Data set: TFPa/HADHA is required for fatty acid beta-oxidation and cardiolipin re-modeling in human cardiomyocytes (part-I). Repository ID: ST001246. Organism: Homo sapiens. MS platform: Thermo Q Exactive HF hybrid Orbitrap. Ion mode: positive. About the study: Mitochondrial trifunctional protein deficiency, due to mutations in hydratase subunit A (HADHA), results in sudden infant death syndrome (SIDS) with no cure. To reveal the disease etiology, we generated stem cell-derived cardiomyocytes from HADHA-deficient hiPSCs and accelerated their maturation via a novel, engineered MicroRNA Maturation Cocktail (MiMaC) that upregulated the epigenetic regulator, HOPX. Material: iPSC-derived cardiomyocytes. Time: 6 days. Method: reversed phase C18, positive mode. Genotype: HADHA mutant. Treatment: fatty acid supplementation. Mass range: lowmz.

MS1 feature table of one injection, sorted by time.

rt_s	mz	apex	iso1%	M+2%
260	187.057	3.8e5	-	-
260	788.558	2.9e5	37	-
260	214.070	2.3e5	-	-
260	923.499	2.0e5	-	-
261	721.586	1.0e6	50	12
261	575.503	7.6e5	38	-
261	852.558	6.4e5	39	-
261	840.574	4.1e5	34	-
261	930.516	3.9e5	38	-
261	774.567	2.9e5	57	20
261	835.532	2.8e5	-	-
261	742.538	1.8e5	-	-
261	784.512	1.8e5	-	-
261	236.167	9.2e5	12	-
261	200.074	4.7e5	-	-
261	182.631	2.2e5	-	-
261	845.530	2.0e5	53	-
262	214.070	2.3e5	-	-
262	448.387	1.7e5	-	-
262	830.569	2.1e6	59	22
262	747.601	9.3e5	38	13
262	281.165	5.3e5	-	-
262	492.440	4.1e5	38	-
262	393.290	2.8e5	-	-
262	464.410	2.2e5	-	-
262	279.141	1.9e5	-	-
263	752.520	1.6e6	47	-
263	380.279	1.3e6	-	-
263	816.575	8.4e5	44	13
263	716.229	8.0e5	63	41
263	206.089	7.6e5	-	-
263	339.289	6.8e5	26	-
263	559.520	6.3e5	39	-
263	191.070	5.3e5	-	-
263	352.248	5.2e5	-	-
263	405.372	5.1e5	42	-
263	363.289	4.9e5	24	-
263	821.530	4.9e5	53	-
263	651.535	3.6e5	54	-
263	188.055	3.5e5	-	-
263	928.590	3.4e5	62	-
263	228.105	3.3e5	-	-
263	350.254	2.8e5	-	-
263	323.196	2.8e5	-	-
263	464.373	2.8e5	26	-
263	435.322	2.8e5	-	-
263	799.548	2.4e5	54	-
263	561.535	2.1e5	-	-
263	911.563	2.0e5	-	-
263	338.342	1.9e5	-	-
264	478.389	1.3e6	31	7
264	413.266	1.2e6	-	-
264	601.519	7.9e5	51	-
264	883.530	4.7e5	62	-
264	265.143	2.1e5	-	-
264	225.209	2.0e5	-	-
264	970.493	1.9e5	-	-
264	843.512	1.8e5	50	-
264	279.145	1.7e5	-	-
264	211.193	1.7e5	-	-
265	878.574	9.0e5	49	13
265	810.528	4.7e5	42	-
265	861.548	3.1e5	47	-
265	905.513	2.7e5	47	-
265	226.951	1.8e5	-	-
265	856.585	8.1e5	58	17
265	760.513	2.3e5	42	-
265	692.523	3.3e5	41	-
266	469.365	1.9e5	-	-
266	216.923	1.9e5	-	-
266	526.531	1.6e5	-	-
266	568.577	2.2e5	-	-
266	836.494	1.9e5	-	-
267	481.473	9.4e5	31	-
267	741.552	9.3e5	51	-
267	836.542	1.9e5	61	-
267	326.223	1.9e5	-	-
267	130.161	3.5e5	-	-
268	129.102	5.2e5	-	-
268	664.527	1.6e6	39	8
268	860.494	6.6e5	60	33
268	195.135	5.4e5	-	-
268	195.140	3.5e5	-	-
268	803.037	3.3e5	-	-
268	195.157	3.0e5	-	-
268	887.513	3.0e5	-	-
268	195.386	2.6e5	-	-
268	870.524	2.4e5	51	-
268	790.534	2.3e5	64	-
268	824.590	2.0e5	-	-
268	818.509	1.9e5	-	-
269	829.555	8.4e5	-	-
269	195.123	2.6e5	-	-
269	786.528	2.3e5	40	-
269	201.639	1.7e5	-	-
269	819.513	1.7e5	-	-
269	184.073	1.6e5	-	-
269	198.177	2.6e5	-	-
269	746.512	2.1e5	75	-
269	214.070	1.7e5	-	-
270	778.536	1.4e6	51	-
270	738.507	7.2e5	41	18
270	816.575	4.7e5	70	-
270	363.289	4.6e5	11	-
270	414.269	3.4e5	-	-
270	821.530	3.2e5	55	-
270	799.549	3.0e5	33	-
270	492.440	2.2e5	-	-
270	900.603	1.9e5	70	-
270	430.376	1.6e5	-	-
270	769.497	1.6e5	-	-
270	832.585	1.0e6	49	18
270	847.547	2.4e5	52	-
270	764.545	2.3e5	47	-
270	626.215	2.2e5	54	-
270	464.410	2.1e5	-	-
271	313.273	5.6e5	-	-
271	771.515	4.7e5	44	-
271	766.560	4.5e5	54	-
271	749.532	3.8e5	37	-
271	842.590	3.2e5	60	13
271	575.504	2.3e5	-	-
271	1046.659	6.0e5	48	26
271	1024.677	3.5e5	69	-
271	793.496	2.3e5	48	-
272	886.510	1.8e5	-	-
272	210.058	1.6e5	-	-
272	828.551	2.0e6	-	-
272	214.074	3.5e5	-	-
272	385.346	2.8e5	-	-
273	131.162	1.8e6	-	-
273	214.080	9.5e5	-	-
273	909.546	3.6e5	60	-
273	690.543	3.1e5	60	-
273	317.115	2.3e5	-	-
273	214.032	1.7e5	-	-
273	214.077	1.0e6	-	-
273	152.047	3.3e5	-	-
273	259.147	2.5e5	-	-
273	862.509	1.8e5	-	-
273	196.159	1.8e5	-	-
273	326.223	1.7e5	-	-
273	381.283	3.6e5	-	-
273	338.233	3.2e5	-	-
273	887.563	2.8e5	-	-
273	226.216	2.2e5	-	-
273	224.201	2.1e5	-	-
273	511.472	1.9e5	-	-
273	130.165	1.8e5	-	-
274	804.551	1.9e6	52	-
274	768.553	1.6e6	52	18
274	627.535	7.3e5	36	-
274	1181.751	5.3e5	59	27
274	367.267	5.3e5	-	-
274	573.535	4.5e5	45	-
274	469.365	7.7e5	28	-
274	904.591	7.6e5	46	8
274	209.081	7.1e5	-	-
274	819.512	7.0e5	55	-
274	765.611	2.7e5	47	-
274	445.367	2.5e5	28	-
274	167.034	2.3e5	-	-
274	195.639	2.2e5	-	-
274	614.409	2.2e5	-	-
274	371.240	2.0e5	-	-
274	746.512	1.7e5	-	-
275	797.530	1.9e6	46	17
275	139.123	3.3e5	-	-
275	820.604	3.1e5	-	-
275	871.570	2.8e5	-	-
275	788.627	2.2e5	-	-
275	575.551	2.0e5	-	-
275	611.540	1.8e5	-	-
275	492.441	1.8e5	-	-
275	405.372	1.6e5	-	-
275	718.538	1.0e6	40	-
275	740.559	3.9e5	60	-
275	464.410	3.0e5	-	-
275	765.561	2.3e5	-	-
275	856.582	1.7e5	-	-
276	752.520	5.6e5	64	24
276	142.004	2.3e5	-	-
276	214.102	8.9e5	-	-
276	216.094	6.1e5	-	-
276	219.047	5.0e5	-	-
276	160.023	3.9e5	-	-
276	738.509	7.2e5	46	-
276	180.159	5.0e5	-	-
277	125.000	8.1e5	-	-
277	698.463	4.8e5	52	-
277	709.753	2.1e5	-	-
277	1077.841	7.9e5	69	-
277	343.286	5.3e5	24	-
277	736.582	2.8e5	-	-
278	176.146	1.6e6	-	-
278	176.392	6.2e5	-	-
278	189.135	5.5e5	-	-
278	1065.851	5.2e5	-	-
278	795.572	3.7e5	-	-
278	176.397	3.7e5	-	-
278	703.239	3.6e5	-	-
278	189.140	3.5e5	-	-
278	722.548	3.4e5	102	-
278	182.631	3.3e5	-	-
278	703.927	3.2e5	-	-
278	189.386	2.5e5	-	-
278	182.636	1.7e5	-	-
278	158.023	1.7e5	-	-
279	744.554	1.9e6	60	-
279	726.941	4.9e5	-	-
279	726.059	1.6e6	-	-
279	601.519	1.5e6	45	-
279	878.576	1.2e6	50	-
279	1076.841	8.4e5	169	-
279	861.551	5.2e5	-	-
279	1066.347	4.8e5	-	-
279	753.524	2.9e5	-	-
280	750.563	1.5e6	-	-
280	883.530	3.1e5	-	-
280	811.532	2.3e5	-	-
280	862.553	2.3e5	-	-
280	142.996	1.6e5	-	-
281	756.473	2.6e5	-	-
281	226.217	1.8e5	-	-
281	828.552	1.4e6	54	24
281	210.058	1.8e5	-	-
282	125.107	3.3e5	-	-
282	744.494	2.9e5	-	-
282	804.551	1.1e6	47	-
282	779.539	1.1e6	-	-
282	551.503	5.2e5	-	-
282	717.529	4.0e5	111	-
282	796.507	3.1e5	-	-
282	786.477	2.1e5	-	-
283	930.606	1.1e6	-	-
283	653.549	9.2e5	-	-
283	478.389	9.1e5	36	-
283	718.537	6.9e5	31	-
283	132.138	5.9e5	-	-
283	907.599	4.4e5	-	-
283	913.579	3.7e5	-	-
283	787.537	3.0e5	-	-
283	201.639	2.8e5	-	-
283	209.081	5.3e5	-	-
283	711.741	4.1e5	-	-
283	701.391	3.7e5	-	-
283	242.121	3.5e5	-	-
283	730.050	2.2e5	-	-
283	186.063	1.7e5	-	-
283	380.279	1.1e6	-	-
284	176.636	2.0e6	-	-
284	770.569	1.8e6	37	-
284	176.882	1.2e6	-	-
284	436.342	1.2e6	28	-
284	176.887	7.8e5	-	-
284	129.102	6.3e5	-	-
284	931.609	5.8e5	-	-
284	492.405	5.4e5	-	-
284	352.248	4.6e5	-	-
284	654.553	4.4e5	-	-
284	302.144	4.3e5	-	-
284	842.590	3.8e5	-	-
284	762.600	3.7e5	-	-
284	350.254	3.5e5	-	-
284	177.133	3.1e5	-	-
284	740.522	1.4e6	37	-
284	818.590	1.1e6	44	14
284	794.567	1.0e6	35	-
284	182.394	1.0e6	-	-
284	365.305	9.6e5	-	-
284	801.563	7.5e5	48	-
284	182.399	6.9e5	-	-
284	823.545	6.8e5	-	-
284	740.558	6.5e5	51	-
284	738.549	6.1e5	-	-
284	911.551	5.8e5	-	-
284	367.267	5.7e5	-	-
284	786.533	5.6e5	-	-
284	125.000	5.2e5	-	-
284	766.529	4.6e5	-	-
284	495.488	4.4e5	-	-
284	366.308	4.4e5	-	-
284	182.645	4.3e5	-	-
284	816.588	4.3e5	45	-
284	187.057	4.1e5	-	-
284	573.535	3.6e5	-	-
284	338.341	3.0e5	-	-
284	698.557	1.9e5	-	-
284	338.232	1.8e5	-	-
285	722.512	2.2e6	46	17
285	156.113	1.5e6	-	-
285	716.565	1.1e6	40	-
285	304.209	4.6e5	-	-
285	371.240	3.8e5	-	-
285	167.034	3.5e5	-	-
285	797.531	3.5e5	-	-
285	714.541	1.7e5	-	-
285	812.544	9.7e5	49	-
285	678.543	5.0e5	31	-
285	791.542	4.0e5	-	-
285	152.047	3.7e5	-	-
285	744.553	1.4e6	49	-
285	236.167	1.1e6	-	-
285	858.526	9.1e5	-	-
285	236.073	6.4e5	-	-
285	772.526	4.0e5	-	-
285	746.511	3.7e5	-	-
285	736.511	2.8e5	-	-
286	301.141	2.0e6	-	-
286	688.491	1.1e6	51	-
286	325.220	8.7e5	-	-
286	714.506	8.3e5	36	-
286	587.551	6.2e5	-	-
286	180.159	4.2e5	-	-
286	742.574	4.1e5	-	-
286	798.562	3.6e5	-	-
286	445.368	3.1e5	-	-
286	208.143	2.2e5	-	-
286	413.266	6.7e5	-	-
286	191.070	5.0e5	-	-
286	708.924	3.6e5	-	-
287	300.144	5.4e5	-	-
287	447.347	3.2e5	-	-
287	757.384	3.4e5	-	-
287	768.581	1.4e6	-	-
287	214.100	6.6e5	-	-
287	447.383	4.4e5	-	-
287	183.637	4.0e5	-	-
287	393.290	2.9e5	-	-
288	183.386	1.8e6	-	-
288	863.564	1.6e6	57	-
288	183.391	1.2e6	-	-
288	156.881	6.2e5	-	-
288	216.095	6.1e5	-	-
288	156.884	4.0e5	-	-
288	583.323	3.9e5	-	-
288	157.132	3.1e5	-	-
288	183.641	2.5e5	-	-
288	750.563	8.0e5	-	-
288	932.619	6.5e5	-	-
288	226.144	6.0e5	-	-
288	226.395	3.5e5	-	-
288	226.150	2.9e5	-	-
289	221.888	1.7e5	-	-
289	788.613	1.1e6	-	-
289	890.572	8.7e5	-	-
289	717.589	6.6e5	-	-
289	811.061	5.7e5	-	-
290	930.604	1.7e6	56	-
290	653.551	1.6e6	22	-
290	279.168	4.0e5	-	-
291	756.505	9.7e5	-	-
291	551.503	9.3e5	-	-
291	160.023	3.3e5	-	-
291	794.061	6.4e5	-	-
292	159.030	6.7e5	-	-
292	125.000	7.3e5	-	-
292	714.506	6.6e5	-	-
292	733.479	7.4e5	-	-
293	733.633	8.8e5	-	-
293	575.550	7.7e5	-	-
293	740.557	7.0e5	-	-
293	202.148	2.2e6	-	-
293	202.393	1.5e6	-	-
293	720.553	1.4e6	46	-
293	700.573	1.2e6	-	-
293	202.399	1.1e6	-	-
293	279.150	2.9e5	-	-
294	809.499	9.4e5	-	-
295	790.575	1.5e6	62	-
295	795.068	7.1e5	-	-
295	215.087	3.5e5	-	-
295	734.626	2.7e5	-	-
296	752.872	1.4e6	-	-
296	784.753	1.0e6	-	-
296	125.000	8.7e5	-	-
296	758.189	4.6e5	-	-
297	769.560	1.1e6	94	-
298	749.616	7.8e5	-	-
298	781.052	6.7e5	-	-
299	690.543	2.1e6	37	-
299	816.591	1.4e6	57	-
299	837.610	5.3e5	-	-
299	804.552	4.4e5	-	-
299	783.070	4.2e5	-	-
299	536.165	9.3e5	42	43
299	810.526	2.2e5	-	-
299	822.540	6.0e5	-	-
299	842.629	5.5e5	-	-
300	754.536	7.9e5	68	23
300	735.563	7.2e5	-	-
300	812.134	5.8e5	-	-
300	815.560	3.2e5	-	-
301	196.399	2.0e6	-	-
301	785.502	1.7e6	-	-
301	742.574	1.5e6	40	-
301	795.575	1.1e6	104	-
301	807.068	8.3e5	-	-
301	762.500	8.3e5	66	-
301	214.101	7.7e5	-	-
